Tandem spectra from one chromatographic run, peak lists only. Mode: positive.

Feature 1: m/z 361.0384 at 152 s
118.9713: 0.10, 121.0358: 0.13, 148.0725: 0.25, 190.0779: 0.10, 226.9911: 0.49, 227.9966: 0.26, 228.9886: 1.00, 229.9912: 0.14, 240.0104: 0.11, 292.9943: 0.11

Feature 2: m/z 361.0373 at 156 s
111.1169: 0.04, 119.0453: 0.04, 148.0710: 0.15, 149.0658: 0.05, 226.9905: 0.88, 227.9950: 0.11, 228.9884: 1.00, 229.9902: 0.08, 242.9295: 0.05, 269.8841: 0.04

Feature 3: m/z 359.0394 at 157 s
115.0361: 0.03, 120.0576: 0.03, 148.0716: 0.13, 193.9273: 0.03, 205.0150: 0.03, 226.9911: 1.00, 227.9913: 0.13, 228.9891: 0.66, 229.9928: 0.11, 269.0014: 0.03

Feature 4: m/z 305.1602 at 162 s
144.0763: 0.78, 150.0737: 0.91, 232.9319: 1.00, 234.9257: 0.83, 237.9093: 0.80, 240.8839: 0.80, 242.9238: 0.89, 255.9450: 0.89, 268.8785: 0.78, 275.1544: 0.81

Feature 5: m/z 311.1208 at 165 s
119.0407: 0.08, 136.0603: 1.00, 137.0603: 0.11, 155.9445: 0.09, 161.0026: 0.10, 206.9086: 0.08, 224.9129: 0.11, 247.9023: 0.09, 265.0020: 0.09, 282.8929: 0.09

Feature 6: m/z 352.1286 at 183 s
96.0906: 0.12, 119.0348: 0.12, 136.0598: 1.00, 158.9295: 0.13, 164.9539: 0.13, 175.9169: 0.13, 191.0178: 0.13, 248.9161: 0.14, 268.9507: 0.13, 279.0841: 0.14

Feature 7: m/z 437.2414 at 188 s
228.9923: 0.75, 244.9660: 0.71, 264.1512: 0.85, 267.8516: 0.62, 281.1689: 0.65, 291.9663: 0.99, 313.2021: 0.87, 325.1067: 1.00, 325.2560: 0.70, 365.8566: 0.67

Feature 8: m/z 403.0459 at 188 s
140.0651: 0.07, 175.0677: 0.08, 179.0213: 0.06, 226.9900: 1.00, 227.9920: 0.15, 228.9894: 0.96, 229.9907: 0.06, 276.9334: 0.06, 307.9726: 0.07, 400.8835: 0.07

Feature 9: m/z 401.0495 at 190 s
101.9538: 0.11, 226.9911: 0.90, 227.9989: 0.15, 228.9897: 1.00, 247.9342: 0.09, 258.9148: 0.10, 264.0995: 0.11, 293.1783: 0.10, 311.9179: 0.10, 325.0157: 0.11

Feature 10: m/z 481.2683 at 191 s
229.1477: 0.10, 248.9975: 0.10, 271.9059: 0.13, 313.0016: 0.11, 327.1721: 0.11, 353.8590: 0.13, 372.3262: 0.10, 393.8932: 0.11, 413.3398: 0.10, 481.2615: 1.00

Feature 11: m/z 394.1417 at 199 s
97.0266: 0.32, 98.0319: 0.13, 112.9963: 0.13, 136.0604: 1.00, 137.0605: 0.14, 139.0366: 0.16, 160.9852: 0.14, 250.9169: 0.14, 254.9366: 0.15, 335.1504: 0.14

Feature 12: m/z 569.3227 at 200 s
291.9118: 0.91, 319.9405: 0.82, 323.1345: 0.88, 355.0464: 0.89, 372.9789: 0.84, 383.1873: 0.96, 390.8966: 1.00, 417.8836: 0.95, 425.7930: 0.93, 477.9344: 1.00

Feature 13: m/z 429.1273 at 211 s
138.9085: 0.22, 230.1938: 0.25, 239.0954: 0.19, 240.0966: 0.19, 248.8840: 0.22, 252.0023: 0.20, 254.8633: 0.20, 295.0482: 0.23, 372.8210: 0.19, 427.1182: 1.00

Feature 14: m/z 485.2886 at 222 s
135.1137: 0.14, 181.0852: 0.12, 227.0970: 0.14, 254.1335: 1.00, 255.1431: 0.35, 265.8483: 0.13, 334.8766: 0.14, 348.8591: 0.13, 399.2584: 0.21, 438.9018: 0.13

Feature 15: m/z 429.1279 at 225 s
111.0836: 0.10, 160.0850: 0.26, 188.1168: 1.00, 189.1241: 0.41, 242.0126: 0.10, 333.1839: 0.22, 348.2022: 0.18, 412.0942: 0.10, 427.1234: 0.66, 429.1249: 0.38

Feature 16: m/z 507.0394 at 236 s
113.0577: 0.24, 204.0534: 0.21, 281.0689: 0.21, 336.8835: 0.24, 405.4511: 0.24, 458.8332: 0.23, 461.9677: 0.30, 473.5548: 0.21, 490.3448: 0.23, 505.0354: 1.00

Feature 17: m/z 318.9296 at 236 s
135.0631: 0.21, 147.1141: 0.19, 178.9335: 0.18, 201.1695: 0.17, 220.9806: 0.63, 222.9793: 1.00, 223.9843: 0.30, 258.8828: 0.19, 301.8926: 0.31, 303.8929: 0.30

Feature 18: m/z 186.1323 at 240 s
97.9706: 0.13, 101.9501: 0.13, 114.9191: 0.15, 115.0533: 1.00, 116.0514: 0.15, 123.0809: 0.15, 130.0659: 0.14, 142.0636: 0.15, 162.9662: 0.14, 170.0591: 0.23

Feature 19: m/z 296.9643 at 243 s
181.0669: 0.33, 198.1802: 0.19, 216.0400: 0.19, 230.9286: 0.26, 245.0098: 0.19, 258.9149: 0.21, 279.9344: 0.55, 281.9360: 1.00, 282.9413: 0.29, 294.9638: 0.63

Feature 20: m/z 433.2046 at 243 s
156.9481: 0.17, 220.8933: 0.17, 241.1059: 0.22, 321.9232: 0.18, 325.1384: 0.41, 329.1659: 0.22, 349.1635: 1.00, 350.1673: 0.24, 391.1843: 0.17, 404.9344: 0.18

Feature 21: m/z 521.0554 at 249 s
107.9865: 0.22, 196.0789: 0.21, 303.9380: 0.24, 341.9103: 0.19, 378.9219: 0.20, 422.8867: 0.18, 426.3480: 0.18, 437.0204: 0.18, 519.0496: 0.55, 521.0533: 1.00

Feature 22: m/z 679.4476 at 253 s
107.9699: 0.06, 158.9589: 0.06, 257.0829: 0.07, 429.2001: 0.06, 459.7541: 0.06, 531.8557: 0.06, 536.9349: 0.05, 633.0034: 0.06, 664.7520: 0.06, 679.4412: 1.00

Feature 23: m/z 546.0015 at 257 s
103.0540: 0.15, 105.0690: 0.48, 121.0601: 0.15, 134.0960: 1.00, 135.0960: 0.25, 166.1215: 0.14, 217.1147: 0.15, 250.1387: 0.15, 400.0753: 0.15, 545.9975: 0.27

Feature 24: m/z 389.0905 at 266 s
121.0650: 0.35, 143.0707: 0.46, 150.0888: 0.13, 162.0922: 0.20, 171.0828: 0.13, 203.0538: 0.14, 221.9884: 1.00, 222.9905: 0.22, 223.9883: 0.57, 239.1879: 0.13

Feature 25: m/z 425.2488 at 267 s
139.0353: 0.14, 195.0739: 0.15, 208.1360: 0.13, 241.0999: 0.14, 259.1131: 0.23, 268.1153: 0.19, 283.1420: 1.00, 360.8639: 0.16, 379.1966: 0.13, 397.0035: 0.13

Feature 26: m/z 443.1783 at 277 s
215.0840: 0.34, 303.0890: 0.32, 307.1394: 0.26, 343.1185: 0.50, 371.1285: 0.29, 385.1239: 0.49, 387.1243: 0.29, 389.1907: 0.28, 407.1858: 0.35, 443.1727: 1.00

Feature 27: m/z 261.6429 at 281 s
109.1000: 0.72, 113.9831: 1.00, 131.0802: 0.70, 159.1298: 0.73, 203.1363: 0.87, 208.0645: 0.92, 226.1158: 0.75, 232.1674: 0.80, 240.9521: 0.72, 249.1612: 0.73

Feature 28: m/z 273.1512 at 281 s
105.0717: 0.53, 107.0848: 0.58, 113.9841: 0.54, 204.1233: 0.51, 207.1029: 0.41, 213.1262: 0.42, 231.1417: 0.43, 235.1221: 0.52, 244.1287: 1.00, 253.1351: 0.91

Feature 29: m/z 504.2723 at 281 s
119.0887: 0.96, 149.0929: 0.90, 153.1320: 1.00, 192.1196: 0.98, 193.0807: 0.91, 203.1845: 0.96, 270.0844: 0.82, 347.1524: 0.85, 487.2667: 0.96, 502.4603: 0.82

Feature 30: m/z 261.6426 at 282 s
143.9975: 0.64, 152.0428: 0.76, 163.0067: 0.71, 164.9614: 0.83, 175.1099: 0.83, 179.0427: 1.00, 184.0625: 0.90, 201.9579: 0.64, 211.9492: 0.79, 233.0870: 0.59

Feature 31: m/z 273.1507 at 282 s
93.0675: 0.76, 105.0711: 0.99, 147.0755: 0.72, 152.9546: 0.71, 173.1298: 0.89, 186.0986: 0.94, 199.0833: 0.74, 214.1075: 0.72, 244.1253: 1.00, 253.1157: 0.81

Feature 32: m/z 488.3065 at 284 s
192.1332: 0.49, 205.1094: 0.51, 233.1689: 0.45, 270.0841: 0.44, 318.3443: 0.56, 338.3242: 0.56, 359.2402: 0.44, 451.2169: 0.45, 470.2920: 1.00, 486.2722: 0.51

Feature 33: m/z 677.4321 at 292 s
107.9637: 0.04, 226.9459: 0.04, 267.1810: 0.04, 343.8634: 0.04, 386.2284: 0.04, 405.8719: 0.04, 506.8356: 0.04, 537.8580: 0.04, 570.2104: 0.04, 677.4248: 1.00

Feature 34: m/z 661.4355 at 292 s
235.2004: 0.15, 269.1201: 0.16, 307.1001: 0.16, 338.1449: 0.18, 349.1723: 0.16, 433.1843: 0.14, 443.2330: 0.17, 616.2863: 0.15, 653.3538: 0.19, 661.4287: 1.00

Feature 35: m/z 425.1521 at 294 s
170.0555: 0.11, 224.0660: 1.00, 224.1974: 0.04, 225.0672: 0.22, 242.0762: 0.10, 243.0808: 0.06, 251.0887: 0.04, 260.0525: 0.04, 306.1483: 0.04, 340.0538: 0.04

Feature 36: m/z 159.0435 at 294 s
91.0738: 0.18, 115.0527: 1.00, 116.0510: 0.10, 131.0206: 0.16, 140.0461: 0.11, 142.0628: 0.48, 143.0460: 0.14, 143.0650: 0.27, 144.0427: 0.10

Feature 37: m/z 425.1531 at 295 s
113.0596: 0.05, 170.0584: 0.07, 171.0565: 0.09, 188.1018: 0.05, 203.1074: 0.05, 223.1214: 0.09, 224.0659: 1.00, 225.0679: 0.27, 242.0746: 0.12, 423.1848: 0.08

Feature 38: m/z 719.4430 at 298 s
95.0517: 0.19, 105.0658: 0.18, 107.9673: 0.18, 349.0275: 0.16, 375.1696: 0.17, 413.0486: 0.15, 497.8434: 0.16, 529.8113: 0.15, 619.7352: 0.16, 719.4360: 1.00

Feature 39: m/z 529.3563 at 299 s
345.2452: 0.16, 361.2413: 0.30, 362.2351: 0.28, 390.9443: 0.16, 411.1780: 0.14, 445.2802: 0.15, 445.3157: 0.16, 446.3005: 0.32, 484.1814: 0.14, 529.3488: 1.00

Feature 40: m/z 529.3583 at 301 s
109.1019: 0.64, 137.1341: 0.55, 316.0686: 0.59, 329.2086: 0.51, 330.0726: 0.50, 363.2498: 0.55, 413.0563: 0.71, 426.2779: 0.55, 445.2931: 0.92, 527.3334: 1.00

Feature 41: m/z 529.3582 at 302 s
137.0619: 0.36, 250.9455: 0.39, 361.2368: 1.00, 362.9352: 0.33, 371.9844: 0.32, 382.3972: 0.32, 407.4052: 0.37, 445.3002: 0.51, 491.2928: 0.33, 527.3375: 0.32

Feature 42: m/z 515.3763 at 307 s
192.1058: 0.11, 258.0671: 0.10, 320.6570: 0.11, 327.7522: 0.10, 376.1071: 0.10, 385.4704: 0.13, 466.9865: 0.10, 468.2388: 0.10, 513.3526: 0.30, 515.3703: 1.00

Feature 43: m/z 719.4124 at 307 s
125.0935: 0.25, 175.1475: 0.23, 177.1606: 0.36, 189.1641: 0.27, 191.1756: 0.42, 287.2353: 0.26, 423.3589: 1.00, 424.3632: 0.34, 441.3756: 0.50, 459.3922: 0.26

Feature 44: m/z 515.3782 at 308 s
105.0658: 0.17, 127.1074: 0.18, 233.1449: 0.22, 276.9138: 0.20, 278.9943: 0.16, 297.3679: 0.17, 400.2983: 0.17, 513.2680: 0.30, 513.3577: 0.84, 515.3712: 1.00

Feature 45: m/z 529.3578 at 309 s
107.0910: 0.09, 156.1191: 0.10, 344.2220: 0.10, 345.2380: 0.17, 361.2429: 0.21, 362.2304: 0.10, 445.2959: 0.21, 446.2957: 0.13, 496.1800: 0.10, 529.3514: 1.00

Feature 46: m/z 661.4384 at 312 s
161.0127: 0.11, 241.0379: 0.09, 373.8937: 0.11, 377.0328: 0.10, 392.8738: 0.09, 457.1583: 0.13, 545.0302: 0.11, 591.8051: 0.12, 595.3156: 0.11, 661.4315: 1.00

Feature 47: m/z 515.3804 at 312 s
209.1079: 0.70, 210.1215: 0.22, 329.2418: 1.00, 330.2484: 0.37, 347.2526: 0.97, 348.2569: 0.35, 425.2053: 0.24, 425.2505: 0.25, 427.3050: 0.27, 497.3562: 0.33

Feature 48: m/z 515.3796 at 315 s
152.0988: 0.48, 155.0559: 0.45, 219.1391: 0.45, 232.9253: 0.49, 300.1187: 0.49, 329.2430: 0.60, 343.2243: 0.55, 347.2544: 1.00, 375.2672: 0.46, 513.3644: 0.80

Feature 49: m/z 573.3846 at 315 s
195.0596: 0.55, 289.1566: 0.57, 294.9146: 0.60, 316.9221: 1.00, 318.8941: 0.60, 364.2662: 0.60, 376.2021: 0.54, 388.2482: 0.54, 392.2584: 0.64, 511.3201: 0.54

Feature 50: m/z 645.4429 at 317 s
107.9658: 0.14, 120.9834: 0.13, 135.0004: 0.10, 402.8226: 0.10, 485.2328: 0.11, 517.7910: 0.10, 529.1471: 0.11, 547.3292: 0.11, 643.2700: 0.11, 645.4349: 1.00

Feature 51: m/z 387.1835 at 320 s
145.1074: 0.19, 151.0208: 0.19, 169.0658: 0.19, 206.8828: 0.18, 223.0936: 0.28, 341.1296: 0.18, 355.1530: 0.48, 356.1531: 0.18, 369.1667: 1.00, 370.1725: 0.33

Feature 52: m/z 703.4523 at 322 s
192.9418: 0.10, 243.9385: 0.10, 317.0947: 0.12, 465.3990: 0.15, 553.1443: 0.10, 584.2230: 0.12, 635.3456: 0.16, 643.4014: 0.10, 668.8156: 0.10, 703.4424: 1.00

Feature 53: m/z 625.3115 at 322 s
207.0946: 0.52, 260.1259: 0.61, 279.2193: 0.53, 374.8715: 0.53, 445.2268: 0.77, 505.2598: 0.53, 506.2806: 0.55, 565.2826: 0.54, 566.2880: 1.00, 622.0192: 0.52

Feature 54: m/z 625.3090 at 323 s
282.8999: 0.60, 353.0352: 0.61, 505.2534: 1.00, 506.2721: 0.76, 546.9511: 0.65, 565.2692: 0.98, 565.3435: 0.66, 566.3382: 0.69, 610.6660: 0.68, 622.0200: 0.59

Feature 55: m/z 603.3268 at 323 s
119.0819: 0.18, 137.0583: 0.43, 189.0872: 0.18, 201.1306: 0.18, 203.1044: 1.00, 205.1206: 0.18, 211.1464: 0.17, 217.1181: 0.21, 243.1296: 0.30, 406.2310: 0.18

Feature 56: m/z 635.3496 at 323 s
131.0502: 0.12, 152.0548: 0.13, 157.1099: 0.12, 337.9431: 0.14, 365.0990: 0.24, 365.3044: 0.19, 375.2189: 0.16, 509.3290: 0.16, 596.4090: 0.16, 635.3445: 1.00

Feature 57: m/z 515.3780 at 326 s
121.0600: 0.09, 158.9640: 0.10, 329.2429: 0.23, 345.2389: 0.15, 347.2535: 0.38, 348.2543: 0.10, 388.2963: 0.10, 429.2874: 0.09, 513.3562: 0.64, 515.3747: 1.00

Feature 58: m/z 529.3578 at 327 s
191.1407: 0.13, 345.2422: 0.20, 351.1486: 0.14, 355.1280: 0.14, 373.2047: 0.13, 385.2928: 0.13, 429.3037: 0.19, 471.2994: 0.13, 527.3329: 0.32, 529.3510: 1.00

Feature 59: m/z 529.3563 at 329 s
328.2307: 0.05, 337.9065: 0.05, 345.2498: 0.05, 359.2218: 0.07, 361.2277: 0.08, 373.2354: 0.13, 445.2890: 0.34, 446.2945: 0.19, 527.3337: 0.10, 529.3504: 1.00

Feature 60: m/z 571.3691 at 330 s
199.0918: 0.07, 228.1614: 0.12, 327.2778: 0.08, 328.2710: 0.08, 337.1064: 0.08, 374.2334: 0.08, 403.2422: 0.07, 446.2047: 0.07, 513.3507: 0.10, 571.3629: 1.00

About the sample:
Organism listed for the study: Scleractinia
Acquired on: maXis
Preparation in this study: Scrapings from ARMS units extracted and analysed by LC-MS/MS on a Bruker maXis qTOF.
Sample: material: ARMS unit scrapings; setting: coral reef with pH gradient, Papua New Guinea; method: maXis qTOF LC-MS
Project: Papua New Guinea pH gradient ARMS
Accession: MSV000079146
